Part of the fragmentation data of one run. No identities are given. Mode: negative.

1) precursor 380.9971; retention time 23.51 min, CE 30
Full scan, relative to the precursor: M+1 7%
59.994   769;
120.020   859;
123.064   937;
149.182   900;
165.820   766;
212.239   999;
332.993   877;
344.249   885

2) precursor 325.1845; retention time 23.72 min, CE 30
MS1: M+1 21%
57.942   39;
73.073   42;
103.918   49;
136.152   53;
139.849   54;
146.959   57;
174.955   72;
183.011   75;
204.844   48;
212.878   67;
250.160   48;
261.889   55;
279.857   187;
325.184   999

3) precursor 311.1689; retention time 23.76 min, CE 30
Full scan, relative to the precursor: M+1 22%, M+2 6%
53.084   38;
103.141   39;
128.009   44;
174.956   105;
183.011   121;
311.169   999

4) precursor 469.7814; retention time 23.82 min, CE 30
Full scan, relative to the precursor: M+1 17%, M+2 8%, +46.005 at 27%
51.244   272;
54.559   265;
54.698   272;
54.974   300;
91.572   940;
91.578   999;
106.880   315;
161.339   325;
161.908   357;
185.243   342;
236.660   441

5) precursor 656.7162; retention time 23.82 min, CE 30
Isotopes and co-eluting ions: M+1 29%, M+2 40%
76.887   889;
98.012   878;
162.931   882;
291.125   999;
436.484   922;
473.448   967

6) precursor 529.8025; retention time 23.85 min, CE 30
61.976   198;
91.574   999;
91.579   410;
94.569   203;
102.560   244;
115.201   206;
128.793   227;
172.389   272;
182.839   267;
235.719   228;
270.821   209

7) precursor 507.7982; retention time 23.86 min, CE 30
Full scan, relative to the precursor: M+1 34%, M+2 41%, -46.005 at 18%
76.909   584;
107.071   652;
149.101   722;
361.952   999

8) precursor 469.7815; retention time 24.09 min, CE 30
50.925   678;
55.056   787;
55.906   710;
150.044   801;
321.803   999;
354.354   975

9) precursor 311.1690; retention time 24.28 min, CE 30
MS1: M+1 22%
103.919   49;
107.925   40;
130.982   48;
174.955   94;
183.010   96;
199.873   49;
218.982   44;
311.168   999

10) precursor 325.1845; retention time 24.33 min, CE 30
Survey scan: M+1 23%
83.965   42;
91.923   41;
109.935   46;
174.955   56;
210.952   66;
279.857   140;
325.184   999

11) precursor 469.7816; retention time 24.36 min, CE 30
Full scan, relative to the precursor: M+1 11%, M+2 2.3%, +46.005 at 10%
50.184   192;
50.770   236;
54.169   260;
57.401   240;
59.524   252;
68.861   244;
73.422   222;
76.862   280;
89.280   229;
91.577   999;
274.014   308;
327.957   292;
390.519   300

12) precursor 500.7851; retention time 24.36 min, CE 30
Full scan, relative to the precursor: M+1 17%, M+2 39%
51.547   271;
57.142   310;
91.574   999;
135.697   350;
200.717   342;
259.379   332;
281.854   446

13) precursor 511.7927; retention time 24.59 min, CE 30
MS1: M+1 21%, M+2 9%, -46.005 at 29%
80.971   592;
109.136   745;
146.937   999;
341.665   759;
417.057   827

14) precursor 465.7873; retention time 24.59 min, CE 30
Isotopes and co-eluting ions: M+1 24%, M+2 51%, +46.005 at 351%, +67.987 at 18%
55.674   292;
91.573   999;
91.579   677;
107.040   331;
205.632   338;
244.030   370;
326.604   350;
356.182   346

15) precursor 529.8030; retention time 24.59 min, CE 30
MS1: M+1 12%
64.810   184;
65.610   183;
70.406   172;
82.996   172;
91.576   999;
99.028   172;
112.694   199;
134.711   204;
297.583   223;
308.876   232;
330.552   205

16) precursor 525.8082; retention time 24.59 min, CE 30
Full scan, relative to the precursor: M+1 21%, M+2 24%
58.333   218;
63.141   209;
75.205   224;
83.359   227;
88.203   235;
91.574   999;
121.181   294;
167.722   271;
172.739   251;
207.724   283;
225.297   302;
247.295   250;
301.112   285;
324.827   272

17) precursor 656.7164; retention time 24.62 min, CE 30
50.315   351;
50.449   288;
51.865   317;
53.691   361;
54.967   323;
75.163   354;
75.252   420;
91.573   999;
91.578   822;
99.050   426;
112.711   416;
156.417   439;
282.491   452;
297.433   470

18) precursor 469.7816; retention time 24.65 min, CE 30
254.079   810;
358.952   873;
400.912   845;
423.080   999;
424.680   894

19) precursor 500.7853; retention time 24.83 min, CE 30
73.614   484;
87.301   528;
91.573   822;
91.578   999;
107.485   566;
119.161   561;
245.992   599;
389.142   615

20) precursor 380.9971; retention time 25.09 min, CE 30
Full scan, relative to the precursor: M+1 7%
102.997   829;
105.854   844;
139.962   999

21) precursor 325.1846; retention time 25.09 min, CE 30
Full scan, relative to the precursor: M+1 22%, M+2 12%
58.934   39;
61.987   45;
134.986   52;
210.948   92;
233.188   51;
279.858   138;
325.184   999

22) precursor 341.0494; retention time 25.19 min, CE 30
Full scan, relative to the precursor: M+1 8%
91.039   166;
108.024   145;
118.061   145;
157.194   180;
223.058   318;
228.958   154;
251.055   267;
267.050   326;
295.042   349;
313.053   999;
314.053   172;
317.792   161;
333.674   171

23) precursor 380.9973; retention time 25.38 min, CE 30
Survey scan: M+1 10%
57.604   369;
59.278   440;
62.348   347;
62.532   391;
68.416   360;
70.178   441;
91.573   999;
91.578   901;
110.708   475;
117.077   457;
192.607   461;
217.043   510

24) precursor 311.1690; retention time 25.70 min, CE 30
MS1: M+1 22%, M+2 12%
113.931   35;
124.997   42;
146.960   46;
163.185   37;
182.176   45;
183.011   89;
263.015   42;
311.168   999

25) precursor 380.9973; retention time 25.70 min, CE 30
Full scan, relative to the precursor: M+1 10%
51.758   455;
60.114   477;
73.307   437;
83.956   508;
91.577   999;
91.741   444;
112.627   513;
176.537   553;
202.024   706

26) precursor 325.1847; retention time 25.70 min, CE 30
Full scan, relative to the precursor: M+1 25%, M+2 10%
112.069   41;
119.122   36;
146.959   41;
183.010   49;
279.857   113;
325.184   999

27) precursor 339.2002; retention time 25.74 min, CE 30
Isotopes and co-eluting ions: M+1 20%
50.078   42;
54.009   50;
116.952   48;
146.937   77;
183.012   139;
293.869   76;
339.200   999

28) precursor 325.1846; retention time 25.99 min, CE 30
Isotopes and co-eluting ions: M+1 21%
81.092   37;
183.010   52;
226.066   47;
279.857   60;
284.180   46;
325.184   999

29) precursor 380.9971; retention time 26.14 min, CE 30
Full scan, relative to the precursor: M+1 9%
57.086   652;
70.950   803;
130.992   999;
143.171   779;
150.836   850;
230.984   961

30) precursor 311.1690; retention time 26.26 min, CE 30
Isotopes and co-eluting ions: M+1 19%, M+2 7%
90.090   31;
103.919   37;
125.001   37;
158.977   39;
169.003   32;
172.969   37;
173.106   35;
174.955   97;
183.013   54;
248.161   35;
311.169   999

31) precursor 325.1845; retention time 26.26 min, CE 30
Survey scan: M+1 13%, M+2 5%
82.999   35;
103.918   40;
183.011   82;
211.968   41;
256.192   35;
261.888   49;
279.857   123;
325.184   999

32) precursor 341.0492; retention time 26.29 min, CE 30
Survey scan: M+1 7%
54.955   97;
117.093   129;
146.938   184;
195.185   134;
210.948   192;
223.058   209;
231.158   129;
249.067   167;
251.054   388;
267.048   428;
295.044   599;
310.223   174;
313.054   999;
314.055   183

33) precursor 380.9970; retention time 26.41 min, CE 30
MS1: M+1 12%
50.543   219;
50.833   247;
54.584   196;
56.366   294;
91.575   999;
146.960   412;
208.982   284

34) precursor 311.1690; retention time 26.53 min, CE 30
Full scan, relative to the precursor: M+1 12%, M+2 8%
53.912   35;
90.064   38;
90.952   37;
158.976   46;
174.955   99;
183.011   98;
201.018   36;
266.165   41;
266.920   39;
311.169   999

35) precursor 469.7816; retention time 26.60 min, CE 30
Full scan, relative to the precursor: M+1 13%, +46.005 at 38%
56.042   680;
58.074   673;
59.054   583;
67.058   681;
93.913   634;
125.923   707;
193.860   737;
202.188   726;
283.801   999;
388.945   730

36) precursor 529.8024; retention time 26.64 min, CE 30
76.981   205;
103.919   291;
154.946   679;
190.964   542;
261.918   264;
311.296   666;
333.094   255;
369.245   999;
399.218   309;
413.235   374;
457.226   336

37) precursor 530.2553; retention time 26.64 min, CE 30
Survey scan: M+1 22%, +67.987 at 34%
66.057   178;
103.918   362;
138.939   213;
154.946   388;
169.933   199;
179.218   246;
190.963   856;
213.966   215;
271.766   225;
311.294   999;
326.217   217;
369.245   754;
409.963   230;
413.238   505;
457.229   431

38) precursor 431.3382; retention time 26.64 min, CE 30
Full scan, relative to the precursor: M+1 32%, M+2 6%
51.934   861;
57.053   727;
103.045   974;
119.074   999;
206.906   939

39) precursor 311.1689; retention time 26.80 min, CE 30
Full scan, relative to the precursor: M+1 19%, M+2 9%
55.983   29;
136.908   39;
139.095   38;
143.083   36;
174.955   94;
183.012   53;
187.204   37;
199.871   38;
272.200   36;
305.235   38;
311.169   999

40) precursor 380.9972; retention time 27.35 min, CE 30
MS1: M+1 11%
50.600   546;
52.574   514;
56.675   420;
85.815   595;
91.572   565;
91.576   999;
134.412   542;
180.988   630

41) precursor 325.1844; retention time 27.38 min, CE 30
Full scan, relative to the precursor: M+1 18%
127.072   54;
183.011   118;
184.067   55;
279.857   231;
325.185   999

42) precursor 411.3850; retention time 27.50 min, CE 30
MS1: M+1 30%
131.166   17;
141.025   21;
145.981   18;
358.296   21;
411.385   999

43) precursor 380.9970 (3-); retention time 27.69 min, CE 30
91.575   999;
137.307   319;
148.726   279;
174.954   378;
230.985   375;
244.408   247;
263.159   330;
348.263   317;
482.152   464

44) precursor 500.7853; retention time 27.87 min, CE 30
50.774   166;
56.628   204;
60.424   179;
67.554   196;
67.558   235;
84.068   218;
86.003   201;
91.574   999;
99.182   221;
104.867   271;
110.543   222;
180.392   271;
229.663   254

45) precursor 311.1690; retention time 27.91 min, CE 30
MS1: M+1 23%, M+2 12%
80.950   36;
103.919   38;
104.920   30;
130.983   37;
139.974   31;
146.959   49;
169.029   37;
183.012   52;
311.169   999

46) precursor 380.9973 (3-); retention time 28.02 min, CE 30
91.575   999;
142.574   289;
158.170   294;
180.988   399;
182.577   362;
214.472   322;
271.958   300;
290.695   315;
341.737   328;
608.615   332;
755.208   313;
773.054   325;
775.857   322;
851.641   454;
1000.932   337

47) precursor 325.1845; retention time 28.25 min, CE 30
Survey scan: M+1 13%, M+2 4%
52.008   39;
103.919   47;
110.033   38;
159.977   39;
174.954   53;
183.010   76;
272.784   43;
279.857   143;
325.184   999

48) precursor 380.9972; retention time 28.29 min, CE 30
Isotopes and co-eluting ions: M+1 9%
62.003   637;
147.021   999;
166.905   842;
222.196   870;
331.924   927

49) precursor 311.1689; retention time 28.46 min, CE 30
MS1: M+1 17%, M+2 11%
54.917   22;
55.963   28;
158.977   48;
174.955   85;
183.011   74;
276.836   31;
311.169   999

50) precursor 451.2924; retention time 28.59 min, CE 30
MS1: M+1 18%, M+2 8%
53.768   515;
54.551   521;
56.935   476;
83.514   461;
91.574   999;
97.217   498;
111.331   478;
217.807   543;
222.922   516

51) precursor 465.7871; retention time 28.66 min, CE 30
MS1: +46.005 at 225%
77.498   348;
81.361   340;
91.574   999;
91.579   430;
146.719   398;
163.905   401;
191.721   487;
229.296   403;
287.951   419

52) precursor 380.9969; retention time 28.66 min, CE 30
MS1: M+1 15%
130.990   855;
146.959   860;
174.955   935;
180.989   999;
230.985   900;
238.226   816

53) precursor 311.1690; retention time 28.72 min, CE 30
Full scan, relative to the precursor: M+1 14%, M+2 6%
74.941   30;
95.046   29;
157.035   37;
174.954   45;
183.011   93;
275.935   35;
311.169   999

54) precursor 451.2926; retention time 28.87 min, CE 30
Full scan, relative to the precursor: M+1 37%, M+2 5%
56.276   318;
57.004   274;
61.865   317;
64.300   309;
64.438   308;
66.284   359;
91.573   999;
93.303   348;
117.756   347;
118.312   346;
162.383   395;
285.579   378;
288.669   408;
289.397   401;
292.467   387;
305.392   394;
433.633   380

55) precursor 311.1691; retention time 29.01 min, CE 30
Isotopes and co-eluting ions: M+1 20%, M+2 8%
53.432   28;
62.275   30;
65.724   36;
68.678   31;
77.819   36;
91.574   123;
91.579   34;
111.833   33;
130.982   40;
133.673   36;
142.591   38;
183.010   95;
311.169   999

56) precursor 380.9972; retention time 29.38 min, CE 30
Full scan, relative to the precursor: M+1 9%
56.994   651;
70.001   793;
130.991   999;
168.151   835

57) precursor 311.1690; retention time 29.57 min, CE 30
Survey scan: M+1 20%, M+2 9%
158.977   51;
174.955   71;
183.011   64;
311.169   999

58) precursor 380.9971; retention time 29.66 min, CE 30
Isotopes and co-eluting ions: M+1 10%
54.638   239;
58.323   266;
59.325   274;
67.728   270;
71.176   268;
88.367   290;
91.571   335;
91.577   999;
101.781   358;
180.988   397;
214.548   333;
227.048   336;
307.175   343

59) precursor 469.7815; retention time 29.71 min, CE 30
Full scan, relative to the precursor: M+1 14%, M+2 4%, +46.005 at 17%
65.574   279;
76.217   304;
85.343   244;
91.578   999;
109.183   289;
124.966   257;
174.489   279;
241.005   311;
336.586   325

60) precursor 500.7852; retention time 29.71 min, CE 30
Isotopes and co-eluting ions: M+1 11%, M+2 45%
121.125   843;
182.991   757;
202.948   803;
251.234   810;
482.870   939;
482.930   999

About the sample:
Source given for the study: Reticulitermes speratus
MS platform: Q Exactive
This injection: organism: Reticulitermes speratus; tissue: Queen food; isolate: QF_MT552
Repository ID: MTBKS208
